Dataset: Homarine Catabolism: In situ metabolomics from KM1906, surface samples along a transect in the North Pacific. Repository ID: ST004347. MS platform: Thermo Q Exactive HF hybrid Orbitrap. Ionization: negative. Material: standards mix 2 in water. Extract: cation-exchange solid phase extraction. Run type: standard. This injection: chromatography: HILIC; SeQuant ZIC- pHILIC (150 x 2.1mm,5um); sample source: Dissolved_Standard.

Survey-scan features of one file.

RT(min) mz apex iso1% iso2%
20.64 67.029 1.2e5 - -
20.64 116.024 1.2e5 - -
20.64 216.089 1.1e5 - -
20.64 193.073 1.1e5 - -
20.64 110.024 9.8e4 - -
20.64 135.030 9.7e4 - -
20.64 191.093 8.1e4 - -
20.64 108.056 7.6e4 - -
20.64 243.197 6.4e4 - -
20.64 205.867 5.8e4 - -
20.64 137.046 5.3e4 - -
20.66 242.873 8.3e4 - -
20.66 104.024 8.0e4 - -
20.66 396.866 7.1e4 - -
20.66 212.134 6.7e4 - -
20.66 128.034 5.8e4 - -
20.67 294.904 8.6e4 - -
20.67 132.029 6.9e4 - -
20.67 116.079 6.5e4 - -
20.67 179.057 6.1e4 - -
20.67 162.030 6.0e4 - -
20.67 229.180 5.7e4 - -
20.69 236.870 7.9e4 - -
20.69 194.868 6.3e4 - -
20.69 130.094 6.0e4 - -
20.71 280.903 5.3e4 - -
20.71 93.017 5.2e4 - -
20.74 339.904 8.5e4 - -
20.74 290.902 7.4e4 - -
20.75 61.001 2.4e5 - -
20.75 237.124 7.0e4 - -
20.75 100.003 6.8e4 - -
20.77 123.055 2.2e5 - -
20.77 102.063 7.3e4 - -
20.77 436.858 7.0e4 - -
20.77 149.008 6.2e4 - -
20.77 474.843 5.4e4 - -
20.78 217.108 9.5e4 - -
20.78 89.013 7.9e4 - -
20.78 199.097 6.9e4 - -
20.78 208.934 6.4e4 - -
20.78 189.040 5.3e4 - -
20.80 215.165 7.4e4 - -
20.80 124.004 6.1e4 - -
20.81 287.954 1.0e5 - -
20.81 165.040 8.0e4 - -
20.83 227.022 9.0e4 - -
20.83 311.169 8.5e4 - -
20.83 132.029 6.5e4 - -
20.83 458.839 6.1e4 - -
20.84 226.875 1.0e5 - -
20.84 99.008 8.5e4 - -
20.84 196.866 7.6e4 - -
20.84 257.212 5.5e4 - -
20.86 398.873 8.7e4 - -
20.86 203.869 7.2e4 - -
20.87 113.023 5.6e4 - -
20.87 172.142 5.3e4 - -
20.89 91.021 3.9e5 - -
20.89 380.863 6.1e4 - -
20.89 210.078 5.9e4 - -
20.92 140.046 1.3e5 - -
20.92 69.008 1.3e5 - -
20.92 119.060 1.1e5 - -
20.92 205.072 9.3e4 - -
20.92 135.030 8.9e4 - -
20.92 285.244 8.1e4 - -
20.92 229.181 6.5e4 - -
20.94 184.967 5.9e4 - -
20.94 102.063 5.9e4 - -
20.95 96.976 4.4e5 - -
20.95 295.264 1.2e5 - -
20.95 228.871 9.2e4 - -
20.95 110.024 7.7e4 - -
20.95 94.004 6.1e4 - -
20.97 311.902 8.3e4 - -
20.97 239.871 6.6e4 - -
20.97 271.228 5.4e4 - -
20.98 95.975 8.4e4 - -
20.98 354.879 5.5e4 - -
20.98 118.998 5.4e4 - -
21.00 135.055 8.6e4 - -
21.01 269.249 1.1e5 - -
21.01 227.018 9.2e4 - -
21.01 217.072 6.0e4 - -
21.03 93.008 2.3e5 - -
21.03 89.013 1.2e5 - -
21.03 243.197 7.2e4 - -
21.03 133.059 6.2e4 - -
21.04 408.900 8.0e4 - -
21.04 149.008 6.8e4 - -
21.06 113.023 5.5e4 - -
21.06 200.173 5.5e4 - -
21.06 118.926 5.3e4 - -
21.09 113.060 8.1e4 - -
21.09 199.097 7.7e4 - -
21.09 164.082 7.1e4 - -
21.11 226.875 1.0e5 - -
21.11 156.907 8.0e4 - -
21.11 414.876 6.6e4 - -
21.12 119.024 1.6e5 - -
21.12 96.056 9.4e4 - -
21.12 228.089 8.7e4 - -
21.12 128.034 6.7e4 - -
21.12 165.077 6.7e4 - -
21.12 108.039 6.1e4 - -
21.12 180.077 5.2e4 - -
21.14 122.035 4.2e5 - -
21.14 134.035 3.7e5 - -
21.14 162.067 2.3e5 - -
21.14 125.035 2.0e5 - -
21.14 69.008 1.1e5 - -
21.14 139.050 1.0e5 - -
21.15 174.067 7.6e4 - -
21.15 119.060 5.4e4 - -
21.17 237.124 6.2e4 - -
21.17 458.840 6.0e4 - -
21.18 120.019 7.7e4 - -
21.18 129.030 5.6e4 - -
21.18 135.035 5.5e4 - -
21.18 300.904 5.3e4 - -
21.20 105.045 3.9e5 - -
21.20 131.035 3.8e5 - -
21.20 95.024 3.5e5 - -
21.20 110.035 3.5e5 - -
21.20 66.009 3.3e5 - -
21.20 133.051 3.0e5 - -
21.20 130.040 3.0e5 - -
21.20 86.024 2.9e5 - -
21.20 111.019 2.1e5 - -
21.20 149.046 2.0e5 - -
21.20 116.024 1.6e5 - -
21.20 134.071 1.2e5 - -
21.20 216.089 1.1e5 - -
21.20 127.050 1.0e5 - -
21.20 161.082 9.8e4 - -
21.20 179.057 9.3e4 - -
21.20 159.030 8.9e4 - -
21.20 193.073 8.9e4 - -
21.20 178.062 7.2e4 - -
21.20 158.035 6.5e4 - -
21.20 107.037 6.4e4 - -
21.20 151.050 5.9e4 - -
21.20 243.100 5.4e4 - -
21.21 61.017 1.1e5 - -
21.21 293.891 8.0e4 - -
21.21 274.881 6.8e4 - -
21.23 61.017 9.0e4 - -
21.23 132.029 7.9e4 - -
21.24 196.866 9.2e4 - -
21.24 257.212 6.7e4 - -
21.24 312.856 5.6e4 - -
21.26 214.080 3.8e5 14 -
21.26 201.149 7.2e4 - -
21.26 257.925 6.3e4 - -
21.26 170.027 6.2e4 - -
21.27 276.932 1.0e5 - -
21.31 174.946 6.2e4 - -
21.31 205.867 5.3e4 - -
21.32 396.865 6.6e4 - -
21.32 254.919 5.6e4 - -
21.35 339.904 6.5e4 - -
21.37 159.011 6.3e4 - -
21.38 111.055 2.9e5 - -
21.38 113.034 1.8e5 - -
21.38 94.004 1.4e5 - -
21.38 100.039 1.3e5 - -
21.38 161.082 1.2e5 - -
21.38 204.088 9.5e4 - -
21.38 115.014 7.2e4 - -
21.38 159.030 6.9e4 - -
21.40 86.024 4.1e5 - -
21.40 123.055 4.0e5 - -
21.40 82.040 4.0e5 - -
21.40 107.043 3.9e5 - -
21.40 110.035 3.7e5 - -
21.40 125.035 3.5e5 - -
21.40 177.078 3.1e5 - -
21.40 162.066 2.9e5 - -
21.40 111.019 2.7e5 - -
21.40 152.046 2.6e5 - -
21.40 97.040 2.3e5 - -
21.40 172.062 2.1e5 - -
21.40 140.046 1.8e5 - -
21.40 127.050 1.7e5 - -
21.40 173.082 1.6e5 - -
21.40 67.029 1.5e5 - -
21.40 96.056 1.5e5 - -
21.40 98.035 1.4e5 - -
21.40 135.030 1.1e5 - -
21.40 210.078 1.1e5 - -
21.40 158.046 1.0e5 - -
21.40 183.067 9.7e4 - -
21.40 112.039 7.9e4 - -
21.40 176.057 5.6e4 - -
21.41 147.067 3.2e5 - -
21.41 146.035 2.3e5 - -
21.41 150.030 2.0e5 - -
21.41 180.077 1.2e5 - -
21.41 185.082 1.2e5 - -
